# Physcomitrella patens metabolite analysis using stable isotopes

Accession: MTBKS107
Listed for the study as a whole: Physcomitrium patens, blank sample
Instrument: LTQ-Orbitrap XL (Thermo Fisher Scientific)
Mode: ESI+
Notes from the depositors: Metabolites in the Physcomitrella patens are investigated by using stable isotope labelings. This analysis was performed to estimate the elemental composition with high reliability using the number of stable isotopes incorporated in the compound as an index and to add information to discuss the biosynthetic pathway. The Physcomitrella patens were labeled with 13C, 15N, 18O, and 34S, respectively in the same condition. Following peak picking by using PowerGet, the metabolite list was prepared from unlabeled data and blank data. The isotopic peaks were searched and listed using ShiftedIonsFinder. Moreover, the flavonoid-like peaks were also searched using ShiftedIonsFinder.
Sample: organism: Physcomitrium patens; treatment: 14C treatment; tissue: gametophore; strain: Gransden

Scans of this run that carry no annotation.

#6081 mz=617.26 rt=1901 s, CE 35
peak_list <- data.frame(mz = c(480.12, 468.18),
  intensity = c(100, 4))

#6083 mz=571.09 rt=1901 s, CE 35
peak_list <- data.frame(mz = c(419.09, 445.08, 420.18, 446.14, 553.19, 571.13, 287.13, 393.07, 554.23),
  intensity = c(100, 67, 30, 21, 18, 12, 10, 9, 7))

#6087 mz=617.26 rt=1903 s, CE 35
peak_list <- data.frame(mz = c(480.17, 468.24),
  intensity = c(100, 4))

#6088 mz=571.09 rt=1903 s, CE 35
peak_list <- data.frame(mz = c(419.13, 445.13, 420.08, 446.17, 553.22, 571.18, 287.12, 393.09, 554.19),
  intensity = c(100, 75, 30, 24, 17, 14, 10, 7, 5))

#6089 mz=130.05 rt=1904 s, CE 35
peak_list <- data.frame(mz = c(84.00),
  intensity = c(100))

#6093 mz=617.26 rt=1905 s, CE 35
peak_list <- data.frame(mz = c(480.19),
  intensity = c(100))

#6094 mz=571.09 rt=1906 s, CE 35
peak_list <- data.frame(mz = c(419.13, 445.14, 420.14, 446.14, 553.21, 571.13, 287.11, 393.13, 543.25, 554.16),
  intensity = c(100, 66, 29, 20, 14, 13, 8, 6, 6, 5))

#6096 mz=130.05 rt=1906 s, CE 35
peak_list <- data.frame(mz = c(83.99),
  intensity = c(100))

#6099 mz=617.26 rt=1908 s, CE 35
peak_list <- data.frame(mz = c(480.15),
  intensity = c(100))

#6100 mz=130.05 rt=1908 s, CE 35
peak_list <- data.frame(mz = c(83.96),
  intensity = c(100))

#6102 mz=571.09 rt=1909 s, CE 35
peak_list <- data.frame(mz = c(419.11, 445.12, 420.12, 446.16, 553.11, 543.31, 571.04, 287.15, 393.12, 554.26, 434.29),
  intensity = c(100, 61, 22, 19, 16, 14, 12, 9, 8, 7, 6))

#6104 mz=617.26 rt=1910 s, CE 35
peak_list <- data.frame(mz = c(480.21, 481.24, 331.13),
  intensity = c(100, 37, 5))

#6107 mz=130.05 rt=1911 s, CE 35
peak_list <- data.frame(mz = c(84.00, 101.93),
  intensity = c(100, 4))

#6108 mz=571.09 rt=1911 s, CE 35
peak_list <- data.frame(mz = c(419.14, 445.13, 420.15, 543.24, 446.14, 553.11, 571.06, 393.02, 434.26, 287.15, 554.21),
  intensity = c(100, 66, 28, 22, 21, 19, 14, 9, 9, 9, 5))

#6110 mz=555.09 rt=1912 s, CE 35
peak_list <- data.frame(mz = c(419.06, 420.13, 393.10, 513.18, 403.14, 394.15, 421.15, 537.24),
  intensity = c(100, 39, 26, 11, 11, 11, 9, 6))

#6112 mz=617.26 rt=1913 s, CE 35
peak_list <- data.frame(mz = c(480.17),
  intensity = c(100))

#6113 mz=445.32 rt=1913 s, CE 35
peak_list <- data.frame(mz = c(227.17, 428.96, 167.15, 303.20, 427.16),
  intensity = c(100, 8, 7, 5, 4))

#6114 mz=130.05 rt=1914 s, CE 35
peak_list <- data.frame(mz = c(83.97),
  intensity = c(100))

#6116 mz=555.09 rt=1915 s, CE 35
peak_list <- data.frame(mz = c(419.12, 420.12, 393.15, 513.15, 421.13, 403.13, 394.15, 537.17),
  intensity = c(100, 33, 29, 11, 9, 9, 9, 4))

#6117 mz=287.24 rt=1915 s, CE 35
peak_list <- data.frame(mz = c(270.25, 230.22, 229.27, 242.20, 111.07, 228.30),
  intensity = c(100, 77, 13, 8, 7, 6))

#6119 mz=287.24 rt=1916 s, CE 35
peak_list <- data.frame(mz = c(269.26, 229.17, 241.25, 111.14, 227.17, 213.32),
  intensity = c(100, 84, 9, 9, 8, 4))

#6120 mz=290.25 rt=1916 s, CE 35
peak_list <- data.frame(mz = c(272.25, 232.22, 231.21, 230.33, 112.09, 244.29),
  intensity = c(100, 51, 29, 11, 5, 5))

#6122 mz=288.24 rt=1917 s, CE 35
peak_list <- data.frame(mz = c(270.31, 230.20, 229.21, 269.25, 271.26, 231.28, 111.04, 228.42, 242.26, 112.14, 227.20, 241.17, 243.19, 214.26),
  intensity = c(100, 84, 68, 65, 48, 39, 17, 11, 9, 7, 6, 5, 5, 4))

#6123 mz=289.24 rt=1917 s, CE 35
peak_list <- data.frame(mz = c(271.23, 231.34, 230.23, 229.26, 243.23, 112.17, 111.06),
  intensity = c(100, 59, 26, 8, 8, 5, 4))

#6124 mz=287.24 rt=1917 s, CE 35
peak_list <- data.frame(mz = c(269.23, 229.23, 111.16, 241.23, 227.18, 187.25, 175.17),
  intensity = c(100, 93, 10, 10, 9, 5, 4))

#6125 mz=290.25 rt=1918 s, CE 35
peak_list <- data.frame(mz = c(272.20, 232.27, 231.25, 230.21, 244.25, 112.07),
  intensity = c(100, 48, 33, 9, 6, 5))

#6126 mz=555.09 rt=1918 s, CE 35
peak_list <- data.frame(mz = c(419.05, 420.16, 393.17, 555.22, 513.14, 403.19, 394.15, 514.11),
  intensity = c(100, 28, 26, 20, 8, 8, 7, 4))

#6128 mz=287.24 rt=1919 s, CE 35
peak_list <- data.frame(mz = c(270.25, 230.22, 229.24, 269.28, 271.24, 231.25, 111.07, 242.24, 112.17, 228.27, 241.22, 227.17, 187.34),
  intensity = c(100, 90, 69, 60, 50, 35, 19, 8, 8, 8, 6, 5, 4))

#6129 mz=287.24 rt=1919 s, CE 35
peak_list <- data.frame(mz = c(271.21, 231.24, 230.23, 243.22, 229.25, 111.06, 112.07),
  intensity = c(100, 63, 25, 8, 8, 5, 4))

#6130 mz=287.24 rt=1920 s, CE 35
peak_list <- data.frame(mz = c(269.24, 229.19, 111.09, 241.23, 227.20, 259.32, 187.19),
  intensity = c(100, 89, 12, 11, 9, 4, 4))

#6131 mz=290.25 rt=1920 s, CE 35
peak_list <- data.frame(mz = c(272.23, 232.21, 231.25, 230.23, 112.05, 244.23),
  intensity = c(100, 54, 29, 11, 6, 5))

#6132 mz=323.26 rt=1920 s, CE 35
peak_list <- data.frame(mz = c(306.08, 307.08, 315.19, 289.24, 288.07, 238.10, 301.82, 296.20, 242.96, 262.15, 278.46, 315.97, 298.59, 282.92, 266.36, 247.29, 282.06, 271.48, 279.16, 101.11, 222.17, 265.37),
  intensity = c(100, 39, 25, 24, 22, 20, 15, 12, 12, 12, 12, 10, 10, 9, 9, 8, 8, 8, 8, 7, 7, 7))

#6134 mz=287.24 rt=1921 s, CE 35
peak_list <- data.frame(mz = c(270.30, 230.22, 229.24, 269.24, 271.28, 231.21, 111.18, 228.41, 242.23, 112.11, 243.19, 241.23, 227.20, 188.36, 187.21),
  intensity = c(100, 82, 60, 57, 56, 40, 17, 10, 9, 9, 8, 7, 5, 5, 4))

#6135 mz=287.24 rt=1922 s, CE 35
peak_list <- data.frame(mz = c(271.23, 231.24, 230.30, 229.18, 243.24, 112.06, 111.10),
  intensity = c(100, 60, 28, 8, 6, 6, 4))

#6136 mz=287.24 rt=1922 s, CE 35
peak_list <- data.frame(mz = c(269.21, 229.23, 241.19, 111.12, 227.12, 213.13, 259.05, 187.19),
  intensity = c(100, 92, 12, 9, 9, 5, 5, 4))

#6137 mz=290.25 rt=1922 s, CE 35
peak_list <- data.frame(mz = c(272.22, 232.30, 231.24, 230.28, 244.24, 112.09),
  intensity = c(100, 45, 29, 11, 6, 6))

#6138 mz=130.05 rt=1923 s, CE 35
peak_list <- data.frame(mz = c(83.99),
  intensity = c(100))

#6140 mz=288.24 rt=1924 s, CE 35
peak_list <- data.frame(mz = c(270.25, 230.19, 229.26, 269.24, 271.18, 231.22, 111.07, 243.23, 228.26, 241.26, 242.27, 112.13, 227.22, 175.20, 259.30, 147.10, 260.30, 189.19, 200.21),
  intensity = c(100, 83, 71, 64, 62, 42, 18, 11, 9, 8, 7, 7, 6, 5, 5, 4, 4, 4, 4))

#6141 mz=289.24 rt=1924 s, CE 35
peak_list <- data.frame(mz = c(271.24, 231.20, 230.26, 229.25, 243.19, 112.12, 111.10),
  intensity = c(100, 65, 24, 8, 6, 5, 5))

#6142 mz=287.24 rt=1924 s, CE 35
peak_list <- data.frame(mz = c(269.24, 229.18, 241.17, 111.11, 227.24, 245.18, 132.18, 200.11, 213.21, 187.25),
  intensity = c(100, 94, 15, 10, 8, 5, 5, 5, 4, 4))

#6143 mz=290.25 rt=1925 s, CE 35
peak_list <- data.frame(mz = c(272.19, 232.22, 231.23, 230.28, 244.21, 273.12, 112.09),
  intensity = c(100, 53, 26, 9, 9, 7, 5))

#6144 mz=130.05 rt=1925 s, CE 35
peak_list <- data.frame(mz = c(84.02),
  intensity = c(100))

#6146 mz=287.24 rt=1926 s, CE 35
peak_list <- data.frame(mz = c(270.25, 230.29, 229.25, 269.24, 271.25, 231.25, 111.10, 242.20, 228.22, 241.17, 243.14, 187.10, 227.26, 112.17, 245.24, 260.28, 287.20, 188.21, 159.10, 175.24),
  intensity = c(100, 81, 69, 61, 60, 31, 20, 11, 9, 8, 7, 6, 5, 5, 5, 4, 4, 4, 4, 4))

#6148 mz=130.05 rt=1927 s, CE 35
peak_list <- data.frame(mz = c(84.01, 102.04),
  intensity = c(100, 4))

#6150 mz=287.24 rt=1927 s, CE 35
peak_list <- data.frame(mz = c(269.21, 229.32, 241.23, 111.16, 245.26, 227.14, 287.12, 200.15, 132.15, 259.23, 130.14, 187.29, 213.18),
  intensity = c(100, 56, 19, 9, 7, 7, 6, 6, 5, 5, 5, 4, 4))

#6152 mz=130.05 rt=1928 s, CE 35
peak_list <- data.frame(mz = c(84.02, 85.03, 111.08, 110.10, 83.40),
  intensity = c(100, 27, 9, 6, 4))

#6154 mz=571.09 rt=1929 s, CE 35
peak_list <- data.frame(mz = c(419.13, 445.12, 420.12, 446.17, 553.21, 571.18, 393.11, 554.23, 287.13, 497.27, 543.34),
  intensity = c(100, 64, 29, 20, 18, 12, 7, 7, 6, 4, 4))

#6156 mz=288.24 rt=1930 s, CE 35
peak_list <- data.frame(mz = c(270.22, 230.21, 229.22, 242.32, 271.14, 228.20, 111.06, 243.18, 214.35),
  intensity = c(100, 60, 13, 11, 6, 6, 5, 4, 4))

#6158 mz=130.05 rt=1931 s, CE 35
peak_list <- data.frame(mz = c(83.99, 85.02, 110.99, 109.94),
  intensity = c(100, 25, 9, 5))

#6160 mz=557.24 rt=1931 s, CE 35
peak_list <- data.frame(mz = c(539.21, 540.33, 420.19, 485.23, 421.09),
  intensity = c(100, 16, 11, 7, 5))

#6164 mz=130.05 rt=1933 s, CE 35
peak_list <- data.frame(mz = c(83.94, 85.01, 111.10, 110.08),
  intensity = c(100, 28, 10, 8))

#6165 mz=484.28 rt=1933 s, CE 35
peak_list <- data.frame(mz = c(248.93, 466.20, 282.14, 230.99, 284.04, 304.85, 392.10, 448.08),
  intensity = c(100, 33, 26, 20, 15, 9, 5, 5))

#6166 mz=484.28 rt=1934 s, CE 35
peak_list <- data.frame(mz = c(249.95, 467.07, 283.09, 232.10, 248.92, 285.13, 393.25, 305.89, 448.96, 282.04, 304.93, 475.91, 444.56, 266.16, 284.05, 267.22, 468.12, 231.18, 393.89),
  intensity = c(100, 40, 35, 22, 21, 15, 11, 10, 8, 8, 7, 6, 6, 5, 5, 4, 4, 4, 4))

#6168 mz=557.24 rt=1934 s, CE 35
peak_list <- data.frame(mz = c(539.25, 540.27, 485.34, 435.28, 420.19),
  intensity = c(100, 13, 7, 6, 6))

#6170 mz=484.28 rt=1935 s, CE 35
peak_list <- data.frame(mz = c(249.04, 282.00, 250.01, 248.32, 466.27, 465.26, 230.91, 304.82, 284.11, 283.11, 467.22, 232.05, 392.49, 464.43, 266.71, 322.22, 448.14),
  intensity = c(100, 33, 29, 25, 23, 21, 16, 15, 12, 9, 8, 8, 8, 7, 6, 5, 5))

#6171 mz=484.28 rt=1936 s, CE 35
peak_list <- data.frame(mz = c(250.10, 249.26, 283.05, 231.98, 467.14, 305.91, 285.22, 248.41, 281.96, 393.82, 267.78, 284.49, 267.06, 393.02, 360.12, 441.30),
  intensity = c(100, 40, 39, 23, 22, 16, 10, 9, 6, 6, 6, 6, 5, 5, 4, 4))

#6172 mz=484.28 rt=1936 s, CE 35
peak_list <- data.frame(mz = c(251.03, 468.17, 250.00, 284.11, 232.94, 283.01, 286.15, 232.08, 306.32, 450.27, 423.08, 469.19, 394.73, 268.49, 248.88),
  intensity = c(100, 56, 43, 31, 20, 16, 14, 10, 9, 8, 6, 5, 5, 4, 4))

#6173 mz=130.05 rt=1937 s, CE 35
peak_list <- data.frame(mz = c(83.95),
  intensity = c(100))

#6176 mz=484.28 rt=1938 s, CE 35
peak_list <- data.frame(mz = c(248.92, 282.14, 250.04, 231.01, 466.19, 465.39, 304.75, 284.12, 283.13, 467.18, 464.53, 448.30, 392.51),
  intensity = c(100, 29, 25, 14, 13, 13, 11, 10, 10, 7, 6, 5, 5))

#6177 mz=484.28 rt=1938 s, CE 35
peak_list <- data.frame(mz = c(250.02, 283.13, 249.07, 467.27, 232.00, 282.29, 285.14, 305.84, 466.47, 304.94, 267.62, 248.28, 394.01, 392.94, 441.30, 230.67),
  intensity = c(100, 38, 35, 22, 16, 14, 14, 10, 8, 7, 6, 6, 5, 5, 5, 4))

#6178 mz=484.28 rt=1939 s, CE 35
peak_list <- data.frame(mz = c(251.09, 468.28, 250.21, 284.07, 286.12, 282.99, 306.72, 233.12, 450.14, 441.27, 249.27, 394.62, 232.12, 305.71, 343.16, 267.60, 404.85, 324.56, 268.73, 320.47, 423.02, 442.38),
  intensity = c(100, 89, 51, 40, 24, 19, 17, 17, 13, 11, 11, 8, 7, 7, 7, 6, 6, 6, 5, 5, 5, 5))

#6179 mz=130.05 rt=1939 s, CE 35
peak_list <- data.frame(mz = c(84.00),
  intensity = c(100))

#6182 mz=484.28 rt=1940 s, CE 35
peak_list <- data.frame(mz = c(248.91, 249.98, 282.09, 466.14, 465.20, 467.13, 283.07, 284.07, 230.97, 304.76, 232.05, 447.35, 392.56, 285.09, 266.51, 464.52, 305.91, 439.33, 401.56),
  intensity = c(100, 39, 28, 21, 20, 17, 13, 12, 11, 11, 7, 7, 7, 6, 6, 5, 5, 5, 4))
